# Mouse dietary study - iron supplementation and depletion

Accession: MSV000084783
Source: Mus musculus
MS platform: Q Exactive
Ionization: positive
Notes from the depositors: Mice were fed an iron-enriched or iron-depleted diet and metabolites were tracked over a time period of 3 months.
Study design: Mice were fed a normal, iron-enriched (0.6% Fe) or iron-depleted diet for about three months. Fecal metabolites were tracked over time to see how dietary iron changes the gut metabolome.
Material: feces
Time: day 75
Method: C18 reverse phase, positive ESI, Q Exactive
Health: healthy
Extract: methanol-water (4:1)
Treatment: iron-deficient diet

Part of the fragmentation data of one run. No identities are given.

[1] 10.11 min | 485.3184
MZ | norm. int.
187.0368 | 73
321.2766 | 100
485.3222 | 76

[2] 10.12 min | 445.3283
MZ | norm. int.
81.0705 | 30
95.0862 | 24
109.1015 | 23
123.1172 | 17
149.0963 | 51
151.0757 | 36
165.0912 | 90
167.0705 | 100
189.0910 | 20
191.1070 | 11
205.1225 | 37
207.1017 | 12
427.3164 | 28
445.3324 | 50

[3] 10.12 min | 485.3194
MZ | norm. int.
187.0368 | 69
321.2766 | 100
485.3162 | 68

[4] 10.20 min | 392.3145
MZ | norm. int.
91.9265 | 2
149.0236 | 14
150.0269 | 8
161.1939 | 2
259.2848 | 2
262.1790 | 4
392.3141 | 100

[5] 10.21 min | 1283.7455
MZ | norm. int.
102.9083 | 5
203.0526 | 12
208.0586 | 34
226.0696 | 17
347.0941 | 9
365.1062 | 6
388.1212 | 100
730.2510 | 5
756.5484 | 19
795.7901 | 5
918.4437 | 6
918.6132 | 69
991.6797 | 5
1283.7441 | 64

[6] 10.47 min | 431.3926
MZ | norm. int.
90.9773 | 12
149.0963 | 100
151.0756 | 8
158.9643 | 10
165.0913 | 5
175.1120 | 6
189.1276 | 55
203.1433 | 6
226.9518 | 9
413.3794 | 5

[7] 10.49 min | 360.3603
MZ | norm. int.
91.0549 | 32
268.3001 | 23
301.2176 | 2
360.3628 | 100

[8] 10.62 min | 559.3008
MZ | norm. int.
112.0874 | 4
184.8895 | 5
341.2430 | 13
491.3114 | 100
513.2932 | 16

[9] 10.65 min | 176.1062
MZ | norm. int.
82.0532 | 7
94.0531 | 14
95.0609 | 4
108.0687 | 4
134.0715 | 43
135.0793 | 100
153.0898 | 4
176.1060 | 44

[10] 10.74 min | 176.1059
MZ | norm. int.
82.0532 | 8
93.0453 | 4
94.0531 | 13
95.0609 | 4
108.0686 | 4
134.0715 | 43
135.0792 | 100
176.1059 | 44

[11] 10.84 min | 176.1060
MZ | norm. int.
82.0532 | 8
93.0452 | 4
94.0531 | 14
95.0609 | 4
108.0686 | 5
134.0714 | 45
135.0792 | 100
176.1058 | 42

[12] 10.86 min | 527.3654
MZ | norm. int.
81.0455 | 5
149.0960 | 4
165.0914 | 12
203.0683 | 4
245.1289 | 2
428.3639 | 9
438.3736 | 2
467.3504 | 2
468.3550 | 8
485.3607 | 4
486.3641 | 47
509.4117 | 14
527.3696 | 100
